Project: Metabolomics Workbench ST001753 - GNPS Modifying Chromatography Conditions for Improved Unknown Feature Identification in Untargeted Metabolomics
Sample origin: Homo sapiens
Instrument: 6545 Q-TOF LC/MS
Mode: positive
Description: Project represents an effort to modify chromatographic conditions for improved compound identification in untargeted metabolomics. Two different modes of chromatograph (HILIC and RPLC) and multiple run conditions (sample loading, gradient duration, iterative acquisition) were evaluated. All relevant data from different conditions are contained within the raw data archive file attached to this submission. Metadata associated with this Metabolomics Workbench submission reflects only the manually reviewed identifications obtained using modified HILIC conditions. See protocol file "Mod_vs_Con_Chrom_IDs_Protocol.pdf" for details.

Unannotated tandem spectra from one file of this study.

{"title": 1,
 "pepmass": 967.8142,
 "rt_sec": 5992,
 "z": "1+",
 "mz": [184.0724, 967.8087, 46.0658, 685.5611, 74.0957, 97.0414],
 "intensity": [10000, 5335, 1421, 762, 446, 438]}

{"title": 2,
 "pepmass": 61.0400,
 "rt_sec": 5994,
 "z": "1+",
 "mz": [44.0137, 43.0189, 44.0523],
 "intensity": [10000, 1765, 446]}

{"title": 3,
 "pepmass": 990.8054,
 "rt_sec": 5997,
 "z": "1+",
 "mz": [46.0655, 990.7938, 74.0976, 134.1037, 209.1289, 493.3824, 282.2814, 219.2106, 927.9567, 267.2027, 439.3379, 955.7614, 807.7396, 563.3693, 306.2850, 955.8034, 922.7407, 958.5008, 68.9938, 309.2200, 133.0493, 601.4900, 973.0973, 623.4984],
 "intensity": [10000, 5273, 3149, 1199, 886, 849, 834, 825, 712, 612, 611, 606, 574, 569, 565, 561, 537, 493, 484, 462, 457, 448, 433, 432]}

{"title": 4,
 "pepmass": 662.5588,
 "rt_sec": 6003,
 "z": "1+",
 "mz": [382.3168, 381.3135, 551.3245, 607.3808, 662.5667, 369.3470, 288.2722, 627.1078, 367.3366, 112.1202, 583.0621],
 "intensity": [10000, 9312, 960, 947, 841, 641, 603, 522, 485, 446, 400]}

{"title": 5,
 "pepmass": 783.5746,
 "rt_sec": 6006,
 "mz": [184.0725, 783.5701, 370.1524, 352.1258, 369.3520, 551.4941, 663.4433, 337.2690, 326.2636, 416.1629, 74.0949, 226.9478, 575.4945, 643.5242, 151.1463, 574.4951, 398.1489, 146.9797, 185.0752, 600.5031, 495.4389],
 "intensity": [10000, 5093, 1117, 1072, 880, 843, 839, 786, 776, 693, 688, 688, 602, 581, 578, 566, 501, 469, 467, 463, 415]}

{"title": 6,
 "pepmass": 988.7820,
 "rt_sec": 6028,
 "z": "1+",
 "mz": [953.7556, 599.4870, 117.0722, 369.3479, 309.2202, 91.0871, 74.0985, 45.0459, 619.4716, 651.9931, 339.2878, 617.4700, 275.1990, 956.4268, 647.5190, 630.4466, 901.5808, 143.0845, 676.5407, 627.5249, 83.0837, 493.4291, 265.1808, 103.1332, 625.5244, 275.1490, 386.2734, 674.5163],
 "intensity": [10000, 4105, 4070, 3619, 3084, 2516, 2178, 2022, 1889, 1868, 1854, 1765, 1752, 1748, 1679, 1613, 1586, 1528, 1396, 1370, 1355, 1355, 1348, 1344, 1313, 1298, 1265, 1261]}

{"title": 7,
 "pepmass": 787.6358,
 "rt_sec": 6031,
 "mz": [100.1120, 184.0717, 185.0757, 490.3925, 67.0526, 99.0994, 153.0857, 41.0384],
 "intensity": [10000, 7397, 632, 608, 534, 515, 408, 406]}

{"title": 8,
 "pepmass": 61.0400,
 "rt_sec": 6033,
 "mz": [44.0142, 44.0511],
 "intensity": [10000, 590]}

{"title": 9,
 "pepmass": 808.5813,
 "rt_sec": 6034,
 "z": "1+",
 "mz": [808.5765, 206.0177, 184.0713, 723.4932, 749.4985, 202.1337, 128.1080, 339.1858, 519.4403, 369.3492, 579.5376, 378.3140, 121.0503, 109.0996, 625.5067, 440.3194, 717.4745, 529.3432, 604.5374, 86.0563, 676.9552, 146.9816, 114.0645, 120.9634, 243.2023, 750.5043, 701.4227, 789.0785],
 "intensity": [10000, 3523, 2335, 1348, 1250, 820, 803, 668, 444, 430, 424, 412, 390, 381, 352, 350, 303, 300, 276, 252, 247, 245, 239, 220, 208, 203, 197, 186]}

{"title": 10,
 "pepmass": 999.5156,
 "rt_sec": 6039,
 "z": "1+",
 "mz": [931.5304, 999.5170, 100.1121, 932.5265, 600.5052, 99.0992, 953.6741, 668.5336, 925.5436, 984.1025, 932.0075, 932.3909, 903.1750, 932.0334],
 "intensity": [10000, 9536, 1716, 1121, 989, 972, 588, 531, 498, 458, 448, 435, 420, 413]}

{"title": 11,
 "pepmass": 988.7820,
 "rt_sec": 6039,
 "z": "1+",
 "mz": [74.0979, 953.7603, 954.7581, 623.5042, 649.5206, 339.2872, 675.5211, 651.5344, 697.5106, 169.0983, 199.1452, 307.2046, 519.4351, 378.9637, 698.5129, 184.0689, 340.2885, 285.2401, 739.5949, 197.1286, 311.2223, 920.7357, 942.5586, 46.0640, 595.4564, 971.6599, 832.6413, 130.0792],
 "intensity": [10000, 5547, 3721, 3022, 2581, 2468, 2013, 1993, 1730, 1697, 1591, 1534, 1498, 1377, 1328, 1317, 1316, 1298, 1298, 1161, 1127, 1110, 1031, 1015, 972, 942, 927, 892]}

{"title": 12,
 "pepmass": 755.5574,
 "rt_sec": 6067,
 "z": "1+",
 "mz": [687.5667, 688.5718, 184.0722, 46.0651, 90.9779, 47.0687, 79.0556, 90.0887],
 "intensity": [10000, 2476, 1224, 692, 679, 630, 491, 420]}

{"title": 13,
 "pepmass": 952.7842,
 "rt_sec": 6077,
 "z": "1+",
 "mz": [601.5172, 917.7253, 125.0944, 337.2711, 631.4954, 109.1020, 935.7362, 575.4943, 653.4835, 613.4760, 185.1127, 184.0721, 917.7841, 313.2571, 157.0981, 884.5568, 269.2289, 741.5650, 936.5208, 577.5155, 527.4130, 621.4827, 80.0476, 918.7314, 651.4698, 590.5084, 403.3181, 654.6059],
 "intensity": [10000, 3530, 3247, 3044, 3015, 2842, 2477, 2378, 2356, 2244, 2109, 1949, 1925, 1909, 1854, 1851, 1780, 1780, 1738, 1678, 1674, 1584, 1577, 1569, 1562, 1521, 1440, 1304]}

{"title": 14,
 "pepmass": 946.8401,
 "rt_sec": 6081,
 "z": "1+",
 "mz": [74.0968, 75.0990],
 "intensity": [10000, 434]}

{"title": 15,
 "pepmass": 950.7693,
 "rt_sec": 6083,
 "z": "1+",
 "mz": [615.4989, 309.2213, 505.0924, 590.5178, 915.7504, 651.2949, 589.5224, 74.0946, 573.4867, 627.5148, 629.4856, 919.9500, 105.0703, 239.1433, 623.4928, 481.3914, 203.1737, 883.4925, 278.2210, 901.7288, 912.8616, 427.3455, 622.4483, 741.5745, 59.0683, 341.2041, 632.6254, 633.4778],
 "intensity": [10000, 9907, 8824, 8696, 8592, 7827, 7700, 7555, 6703, 6228, 6211, 5461, 5041, 4893, 4516, 4406, 4122, 3769, 3746, 3659, 3595, 3540, 3062, 2981, 2972, 2433, 2261, 2096]}

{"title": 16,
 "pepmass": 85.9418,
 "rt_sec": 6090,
 "mz": [57.9343, 40.9696, 69.0694, 56.9355],
 "intensity": [10000, 4856, 4553, 4085]}

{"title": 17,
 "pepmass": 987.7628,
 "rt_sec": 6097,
 "mz": [987.7546, 100.1117, 95.0839, 953.7650, 311.2346, 919.7296, 673.5037, 90.0895, 631.5526, 555.1776, 279.2141, 941.4676, 625.5143, 291.2011, 71.0584, 920.7363, 705.5087, 943.7448, 671.4971, 623.5043, 918.8976, 696.4797, 954.6980, 88.1041, 591.4427, 908.5178, 201.1639, 90.9728],
 "intensity": [10000, 4221, 1550, 1290, 1260, 1109, 885, 836, 789, 684, 662, 657, 641, 629, 621, 590, 562, 515, 491, 452, 437, 402, 401, 381, 378, 360, 346, 343]}

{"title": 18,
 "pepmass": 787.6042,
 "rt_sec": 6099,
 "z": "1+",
 "mz": [184.0723, 787.5986, 86.0603, 766.5239, 109.1000, 604.5287, 123.0547, 603.5216, 771.0712, 185.0750, 468.4156, 442.3827, 125.0023, 81.0685],
 "intensity": [10000, 4509, 2766, 1027, 914, 909, 654, 630, 569, 532, 524, 452, 451, 410]}

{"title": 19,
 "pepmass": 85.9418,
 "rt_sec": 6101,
 "mz": [57.9359, 69.0685, 68.9337, 56.0484, 57.9658],
 "intensity": [10000, 1861, 1275, 1106, 409]}

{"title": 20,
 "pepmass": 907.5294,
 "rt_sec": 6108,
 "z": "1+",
 "mz": [907.5270, 286.9881, 88.1135, 126.1006, 872.7263, 119.0839, 630.5486, 125.0942, 86.0595, 598.4874, 89.1141, 629.5439, 871.7274, 182.1218, 634.8636, 651.4791, 94.0714, 890.7376, 123.1158, 454.3849, 862.4567, 336.2618, 108.0481, 633.5004, 607.4829, 178.1642, 579.5142, 345.2390],
 "intensity": [10000, 1654, 1534, 1435, 1420, 1178, 1150, 1024, 949, 892, 794, 766, 729, 700, 677, 659, 631, 608, 582, 574, 561, 540, 533, 526, 523, 521, 499, 489]}

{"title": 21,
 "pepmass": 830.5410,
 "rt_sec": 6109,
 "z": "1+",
 "mz": [830.5347, 647.4939, 252.1130, 603.5269, 248.0640, 86.0957, 111.1131, 548.5178, 717.5948, 184.0680, 801.0261, 446.8689, 526.3832, 521.4587, 796.5117, 226.9497, 86.0585, 573.4301, 270.9680, 603.9313, 814.6658, 549.5286, 701.2195, 519.4503, 575.4611, 667.4885, 599.5081, 652.7461],
 "intensity": [10000, 3477, 1842, 1763, 1692, 1434, 1200, 1099, 1058, 993, 946, 933, 932, 920, 885, 808, 779, 759, 757, 720, 560, 549, 531, 519, 512, 486, 466, 459]}

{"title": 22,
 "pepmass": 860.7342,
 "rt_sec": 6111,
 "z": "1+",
 "mz": [184.0701, 550.4809, 587.4630, 601.5233, 235.1844, 237.1419, 549.4848, 547.4708, 123.1158, 304.2378, 573.4861, 563.4592, 677.5473, 575.5023, 551.2206, 843.6996, 576.5126, 155.1019, 376.9589, 615.5062, 436.3212, 163.1428, 603.5413, 548.4576, 561.4429, 232.1748, 179.1427, 481.3530],
 "intensity": [10000, 8701, 8460, 7265, 6237, 5740, 5470, 5273, 4747, 4565, 4456, 3893, 3731, 3623, 3286, 3254, 3151, 3030, 2986, 2478, 2439, 2309, 2298, 2245, 2211, 2060, 1829, 1760]}

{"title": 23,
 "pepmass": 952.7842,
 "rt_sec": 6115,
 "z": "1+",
 "mz": [577.5181, 313.2648, 603.5192, 903.7382, 241.1900, 227.1801, 60.0813, 541.4085, 874.6024, 591.4752, 339.2823, 578.5281, 287.2260, 295.2004, 590.5170, 241.1574, 375.1446, 145.0996, 875.7047, 917.7205, 285.2131, 647.5059, 797.6672, 253.1551, 311.2306, 347.2839, 601.5219, 205.1536],
 "intensity": [10000, 6447, 5531, 5390, 5124, 4799, 4523, 4456, 4433, 4342, 3979, 3556, 3455, 3366, 3096, 3069, 2886, 2876, 2764, 2654, 2643, 2532, 2525, 2515, 2431, 2413, 2404, 2384]}

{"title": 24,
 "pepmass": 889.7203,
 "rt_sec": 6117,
 "mz": [629.5505, 854.7297, 855.7429, 552.5057, 577.5159, 599.4962, 591.5319, 46.0661, 630.5547, 573.4833, 551.5046, 285.2176, 283.0134, 267.2072, 628.5278, 717.5978, 121.0521, 261.2213, 525.4578, 872.7187, 854.8320, 313.2730, 341.3026, 69.0715, 598.4903, 790.2062, 82.0711, 286.2208],
 "intensity": [10000, 2999, 2863, 2848, 2339, 2158, 1890, 1865, 1860, 1792, 1769, 1571, 1315, 1296, 1269, 1186, 967, 964, 823, 806, 799, 794, 697, 630, 606, 598, 575, 554]}

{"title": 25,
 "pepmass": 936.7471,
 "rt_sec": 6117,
 "mz": [277.2177, 46.0645, 919.7310, 625.5215, 613.4810, 639.4968, 901.7151, 677.5562, 93.0690, 616.5020, 283.0155, 623.4907, 626.5147, 199.1436, 625.4442, 894.9478, 615.4988, 334.0949, 536.4442, 313.2411, 901.7689, 643.4696, 606.5494, 379.2840, 603.5351, 883.7735, 179.1397, 338.2694],
 "intensity": [10000, 9709, 9702, 8532, 8303, 7813, 6640, 5084, 5069, 4813, 4564, 4438, 4193, 4170, 3979, 3836, 3626, 3528, 3421, 3108, 3058, 2833, 2825, 2769, 2632, 2596, 2502, 2487]}

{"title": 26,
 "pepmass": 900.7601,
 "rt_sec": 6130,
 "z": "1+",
 "mz": [575.5039, 589.4781, 869.7087, 900.7573, 277.2145, 613.4789, 832.5732, 615.5038, 177.1632, 883.7662, 614.4763, 245.1900, 599.6763, 386.2751, 278.2175, 86.0569, 179.1409, 181.1180, 760.9578, 261.2218, 613.5511, 469.2817, 324.9967, 601.4643, 601.5063, 369.3521, 630.5544, 865.7230],
 "intensity": [10000, 8242, 6255, 5903, 4292, 3809, 3052, 2766, 2637, 2408, 2397, 2336, 2103, 2067, 2029, 1935, 1896, 1748, 1656, 1638, 1582, 1484, 1290, 1279, 1171, 981, 929, 883]}

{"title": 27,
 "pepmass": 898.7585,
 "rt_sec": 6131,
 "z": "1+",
 "mz": [898.7503, 881.7557, 830.5388, 603.5325, 599.5008, 277.2148, 283.0151, 611.4506, 243.2062, 340.2963, 524.2783, 279.2253, 532.4254, 736.5375, 601.4673, 587.4986, 337.2659, 123.1154, 85.1021, 577.5058, 614.4800, 261.2155, 289.2571, 93.0683, 339.2865, 60.0794, 469.3610, 220.1729],
 "intensity": [10000, 2135, 1781, 1359, 1272, 1181, 1110, 1011, 952, 928, 906, 854, 803, 780, 747, 723, 677, 640, 613, 606, 557, 537, 536, 508, 505, 477, 455, 439]}

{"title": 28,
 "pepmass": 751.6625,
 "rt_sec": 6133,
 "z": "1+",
 "mz": [454.3963, 562.4918, 453.3902, 478.3966, 506.4200, 561.4817, 492.4123, 116.1074, 576.5018, 693.4457, 479.3936, 452.3728, 613.5424, 232.1284, 577.4100, 362.2692, 564.4988, 493.4144, 590.5225, 491.4085, 123.1150, 213.1814, 369.3478, 88.1075, 604.5356, 520.4367, 477.3839, 109.1004],
 "intensity": [10000, 4729, 4421, 4109, 3972, 2382, 2211, 2009, 1882, 1809, 1667, 1556, 1539, 1477, 1379, 1328, 1301, 1243, 1234, 1169, 1151, 1132, 1100, 1064, 1013, 890, 822, 798]}

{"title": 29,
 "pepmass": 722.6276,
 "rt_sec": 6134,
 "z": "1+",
 "mz": [428.7581, 690.3969, 354.1741, 299.2708, 336.1250, 82.0337, 540.4625, 426.9942, 369.3870, 369.3422, 518.1249, 221.1900, 688.8782, 496.0040, 299.3194, 428.8459],
 "intensity": [10000, 6387, 6187, 5869, 3542, 3521, 3218, 3030, 2832, 2603, 2544, 2085, 1479, 819, 494, 472]}

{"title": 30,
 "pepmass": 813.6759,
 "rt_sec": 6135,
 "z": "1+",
 "mz": [184.0711, 813.6687, 185.0758, 796.6422, 201.1653, 193.1906, 570.4573, 494.4267, 548.4332, 315.0789, 284.1878, 521.4482, 100.1142, 600.4959, 135.1086, 93.0699, 318.2157, 493.4196, 628.5325, 119.0853, 340.2887, 599.4894, 71.0859, 173.1262],
 "intensity": [10000, 3342, 2236, 1321, 876, 875, 802, 793, 706, 698, 677, 642, 576, 567, 542, 540, 525, 501, 491, 487, 470, 439, 436, 418]}

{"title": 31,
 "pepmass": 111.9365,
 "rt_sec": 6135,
 "mz": [70.9848, 70.9416, 109.9415, 68.0125, 55.9341, 81.9376, 71.9321],
 "intensity": [10000, 6167, 5078, 3672, 2233, 1948, 657]}

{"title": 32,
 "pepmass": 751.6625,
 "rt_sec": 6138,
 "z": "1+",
 "mz": [454.3948, 576.5013, 477.3938, 562.4904, 492.4059, 478.3957, 452.3801, 453.3894, 534.4691, 96.0885, 491.4153, 451.3819, 548.7582, 520.4369, 480.4150, 141.1281, 684.5434, 412.1341, 468.4106, 751.6672, 263.2367, 454.3061, 494.4153, 491.7922, 482.4359, 319.2594, 674.3181, 184.0730],
 "intensity": [10000, 6743, 5859, 5117, 4934, 4749, 4736, 4099, 4058, 4026, 2939, 2727, 2498, 2462, 2388, 1936, 1798, 1790, 1592, 1587, 1584, 1555, 1401, 1371, 1355, 1300, 1180, 1126]}

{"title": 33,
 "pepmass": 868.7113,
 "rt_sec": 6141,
 "mz": [868.7084, 613.4835, 575.5038, 277.2145, 589.4833, 587.4617, 179.1398, 81.0694, 615.5026, 124.1186, 337.2744, 91.0539],
 "intensity": [10000, 6167, 5801, 5078, 3733, 1273, 642, 569, 498, 372, 306, 258]}

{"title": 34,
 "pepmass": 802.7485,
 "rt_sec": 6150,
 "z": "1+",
 "mz": [522.5234, 784.7552, 520.5057, 802.7549, 137.1298, 539.5145, 284.2937, 785.3322, 540.5331, 500.4743, 503.4963, 360.8325, 785.7463, 521.5089, 744.4471, 504.5066, 689.4480, 529.3828, 760.0898, 97.0991, 85.1000, 236.2302, 530.5226, 524.9146, 226.9537, 178.1158, 502.4043, 738.4541],
 "intensity": [10000, 9761, 7056, 7046, 1561, 1449, 1431, 1360, 1326, 1277, 1072, 1031, 1017, 997, 931, 817, 815, 813, 812, 804, 741, 717, 701, 622, 615, 603, 569, 548]}

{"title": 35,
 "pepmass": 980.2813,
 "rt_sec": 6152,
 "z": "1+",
 "mz": [429.0894, 980.2724, 60.0815, 503.1047, 355.0699, 88.1105, 639.5023, 369.1142, 281.0533, 341.0202, 319.2222, 197.1301, 280.9722, 573.5170, 122.1023, 912.5503, 221.0817, 912.4896, 46.0670, 226.9511, 291.1515, 933.5436, 210.0644, 498.3686, 275.1980, 575.5114, 243.2055, 489.0428],
 "intensity": [10000, 9189, 4236, 3833, 3364, 2876, 2308, 1951, 1740, 1688, 1675, 1593, 1567, 1409, 1392, 1377, 1340, 1239, 1213, 1213, 1072, 1026, 973, 919, 905, 879, 858, 837]}

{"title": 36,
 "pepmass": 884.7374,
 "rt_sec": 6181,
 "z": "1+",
 "mz": [603.5345, 203.1794, 283.0166, 247.2454, 625.5153, 209.1295, 137.1292, 817.0264, 627.5286, 195.1681, 623.4825, 95.0855, 339.2944, 574.4917, 571.4781, 655.4904, 573.4882, 189.1558, 628.4568, 757.5029, 272.8921, 512.9281, 612.4551, 600.4867, 481.4134, 867.6239, 338.2711, 280.9909],
 "intensity": [10000, 6700, 6450, 6349, 6123, 4915, 4624, 4111, 3756, 3556, 3201, 3197, 2983, 2607, 2363, 2195, 2161, 2159, 2124, 2051, 2012, 1876, 1697, 1548, 1522, 1453, 1356, 1334]}

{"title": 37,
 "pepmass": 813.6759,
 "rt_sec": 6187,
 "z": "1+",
 "mz": [184.0713, 813.6665, 468.4083, 745.6207, 215.1776, 467.4053, 145.0999, 494.4272, 173.1298, 790.8488, 197.0763, 95.0841, 729.3248, 125.0008, 137.1337, 167.0700, 228.1707, 753.3395, 312.2355, 722.9715, 293.2028, 155.1442, 71.0859, 312.2562, 746.6165, 678.4771, 382.2762, 809.1004],
 "intensity": [10000, 5107, 4011, 3069, 2366, 2252, 2233, 2155, 1884, 1874, 1635, 1577, 1517, 1432, 1385, 1375, 1327, 1304, 1261, 1096, 1094, 1072, 1015, 1000, 1000, 994, 944, 851]}

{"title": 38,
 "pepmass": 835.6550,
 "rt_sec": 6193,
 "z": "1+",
 "mz": [835.6462, 46.0666, 776.5968, 305.8287, 314.2776, 430.9127, 563.4623, 86.0619, 280.2556, 790.7726, 777.5327, 768.5289, 90.9791, 790.6077, 561.4476, 476.3903, 652.5312, 481.3289, 311.2573, 578.5152, 508.4992, 768.7083, 791.5162, 526.2776, 819.6985, 767.5248, 522.4473, 508.4738],
 "intensity": [10000, 6255, 3779, 2043, 1882, 1577, 1562, 1467, 1289, 1233, 1228, 1189, 1101, 927, 829, 740, 714, 627, 572, 549, 517, 489, 488, 388, 357, 350, 334, 330]}

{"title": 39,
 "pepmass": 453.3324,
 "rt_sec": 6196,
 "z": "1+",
 "mz": [187.0355, 318.7911, 408.7840, 363.7878, 273.7932, 453.3264, 188.0397, 379.7778, 406.7376, 362.7865, 319.7983, 202.9758, 432.9597, 174.8730, 334.7866, 319.1118],
 "intensity": [10000, 7188, 3953, 3154, 2810, 2024, 2002, 1499, 1171, 1129, 988, 765, 572, 518, 500, 425]}

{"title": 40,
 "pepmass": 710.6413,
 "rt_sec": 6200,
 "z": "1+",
 "mz": [74.0976, 383.3636, 369.3456, 341.2050, 175.1445, 497.0319, 226.9430, 358.3345, 275.2641, 273.2538, 161.1279, 598.7555],
 "intensity": [10000, 4463, 2632, 1808, 1777, 1727, 1572, 1344, 846, 594, 477, 404]}

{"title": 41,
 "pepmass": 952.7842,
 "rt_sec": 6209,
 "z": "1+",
 "mz": [46.0650, 101.1128, 291.2088, 921.0011, 875.6859, 362.9257, 226.9523, 473.2613, 907.5770, 119.0834, 931.5268, 937.5112, 748.8934, 670.5352, 589.5258, 88.1095, 909.5199, 851.1677, 918.7459, 865.6774, 913.1846, 917.7297, 601.4900, 748.9958, 577.4965, 930.5222, 578.2161, 592.2211],
 "intensity": [10000, 3303, 2646, 2423, 2109, 1938, 1707, 1628, 1627, 1447, 1312, 1239, 1216, 1177, 1096, 1082, 1082, 1066, 1050, 966, 944, 909, 901, 839, 754, 717, 682, 653]}

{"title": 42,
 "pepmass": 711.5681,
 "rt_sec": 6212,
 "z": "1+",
 "mz": [711.5650, 369.3445, 370.3489, 74.0960, 457.2238, 143.0312, 264.2646, 168.1345, 343.2234, 439.3727, 75.0983, 489.7975, 253.1392, 570.7457, 383.3619, 414.3756, 438.3626, 259.1973, 325.2149, 495.4351, 439.8358, 200.8827, 149.1283, 644.1686, 457.3099],
 "intensity": [10000, 2267, 1272, 1210, 1204, 1166, 1155, 1044, 745, 691, 620, 482, 346, 339, 315, 310, 306, 250, 226, 220, 189, 162, 138, 108, 100]}

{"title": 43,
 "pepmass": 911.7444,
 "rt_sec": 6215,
 "mz": [613.4816, 911.7360, 615.4958, 283.0166, 277.2141, 895.7391, 601.5156, 149.1316, 651.5261, 284.0216, 629.5510, 173.1292, 576.4965, 203.1741, 601.6830, 614.4915, 607.4853, 600.5090],
 "intensity": [10000, 7379, 6670, 5627, 3765, 2727, 2531, 989, 888, 861, 691, 579, 519, 517, 470, 450, 438, 431]}

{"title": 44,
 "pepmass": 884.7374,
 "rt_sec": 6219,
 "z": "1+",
 "mz": [283.0147, 816.5285, 603.5245, 71.0483, 788.1699, 304.9986, 575.5023, 599.7867, 255.1728, 309.2372, 635.5457, 605.5575, 876.5499, 281.0009, 854.7429, 793.5684, 532.4073, 816.5900, 265.1917, 528.7350, 538.8006, 667.3467, 307.9880, 703.5514, 707.7853, 537.4915, 522.4545, 131.0876],
 "intensity": [10000, 3339, 3107, 2793, 2695, 2379, 2340, 2220, 2170, 2142, 2060, 1873, 1575, 1530, 1436, 1375, 1365, 1304, 1303, 1284, 1278, 1222, 1219, 1216, 1170, 1136, 1100, 1041]}

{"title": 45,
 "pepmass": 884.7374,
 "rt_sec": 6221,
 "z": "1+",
 "mz": [283.0183, 81.0698, 817.6307, 613.4681, 603.5281, 523.4440, 265.0052, 611.4676, 639.4887, 301.2126, 602.5222, 816.5233, 601.4953, 263.2325, 574.4827, 866.7640, 852.6746, 816.5879, 380.9662, 607.5522, 287.2312, 644.5326, 646.8339, 187.1101, 560.4415, 412.9055, 625.5079, 361.2776],
 "intensity": [10000, 2756, 2395, 2360, 1669, 1322, 1318, 1182, 1174, 1144, 1118, 1095, 1059, 1054, 1042, 999, 970, 969, 893, 884, 809, 767, 759, 714, 682, 681, 679, 677]}

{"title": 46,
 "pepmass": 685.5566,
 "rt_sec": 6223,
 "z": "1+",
 "mz": [685.5510, 357.0539, 637.0179, 618.2509, 430.0861, 261.2541, 339.2752, 137.0589, 303.2578, 652.4490, 299.1995, 369.3498, 429.0880, 184.0728, 355.0709, 158.9640, 342.0138, 317.1822, 653.4405, 81.0687, 234.9505, 431.4531, 277.9011, 356.0710, 287.0780, 73.0510, 522.2548, 618.3489],
 "intensity": [10000, 6965, 6477, 6210, 5320, 3898, 3759, 3694, 3513, 3442, 2977, 2869, 2622, 2421, 2251, 2153, 2072, 1946, 1646, 1576, 1392, 1236, 1108, 883, 874, 831, 656, 289]}

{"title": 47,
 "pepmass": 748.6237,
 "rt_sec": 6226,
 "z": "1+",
 "mz": [200.9543, 672.8823, 715.6162, 95.0841, 406.2618, 250.1640, 312.2113, 707.5359, 233.2263, 575.9804, 564.3927, 147.1140, 717.0177, 64.9748, 398.9068, 369.3479, 649.6661, 45.0331, 440.2098, 612.6888, 700.6579, 430.3629, 431.2362, 649.9040, 291.8449, 564.4260],
 "intensity": [10000, 5801, 5093, 4592, 3828, 3799, 3682, 3201, 2959, 2927, 2366, 2211, 2167, 1996, 1923, 1853, 1726, 1599, 1382, 1153, 1055, 983, 804, 742, 713, 544]}

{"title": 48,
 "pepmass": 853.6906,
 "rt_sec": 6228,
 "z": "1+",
 "mz": [853.6846, 580.5257, 830.5115, 260.2108, 481.3501, 551.4979, 607.5598, 734.6136, 543.4177, 479.9550, 552.5054, 579.5347, 524.8333, 667.5218, 293.9724, 161.0182, 521.4500, 524.4687, 236.9047, 837.6490, 794.5663, 802.6266, 782.5708, 821.4710, 768.4713, 530.5261, 226.9376, 362.9355],
 "intensity": [10000, 1417, 935, 747, 715, 689, 678, 671, 621, 604, 499, 474, 458, 432, 412, 409, 401, 396, 373, 355, 322, 309, 302, 287, 264, 255, 245, 239]}

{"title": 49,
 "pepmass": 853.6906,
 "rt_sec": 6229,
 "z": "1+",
 "mz": [853.6894, 580.5356, 83.0860, 552.5099, 550.5414, 64.9764, 551.5032, 579.5352, 569.3837, 608.8047, 226.9479, 820.0687, 821.4621, 671.5706, 817.8104, 837.6469, 160.1233, 625.4799, 236.2296, 323.2682, 603.5385, 813.5609, 653.5019, 751.7325, 670.6099, 353.2967, 838.5389, 637.0194],
 "intensity": [10000, 1741, 1519, 1212, 784, 751, 703, 703, 494, 470, 406, 389, 356, 336, 324, 294, 279, 263, 222, 222, 195, 176, 144, 124, 124, 123, 119, 118]}

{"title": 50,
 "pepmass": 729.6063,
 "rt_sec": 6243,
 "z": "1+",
 "mz": [729.6151, 184.0735, 683.5365, 185.0709, 285.2428, 619.6391, 195.0047, 497.4291, 362.2686, 57.0682, 249.1448, 703.5735, 343.1352, 662.5437, 531.9977, 711.5809, 683.3592, 480.8787, 346.1471],
 "intensity": [10000, 4741, 3496, 3218, 1882, 1741, 1699, 1388, 1334, 1154, 897, 838, 763, 760, 746, 712, 679, 320, 312]}

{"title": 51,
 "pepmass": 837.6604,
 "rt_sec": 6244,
 "mz": [837.6543, 205.1609, 315.1969, 593.5035, 616.1608, 206.1167, 365.8742, 158.9585, 523.4734, 613.5376, 769.6254, 575.4981, 819.6935, 40.9623, 521.4444, 778.6025, 183.1154, 778.4547, 565.4821, 543.4340, 600.5097, 578.5287, 46.0652, 577.5081, 483.2550, 652.5510, 226.9492, 771.1552],
 "intensity": [10000, 920, 833, 757, 745, 651, 641, 630, 629, 620, 586, 569, 561, 501, 493, 461, 456, 443, 438, 419, 386, 352, 326, 323, 298, 278, 272, 271]}
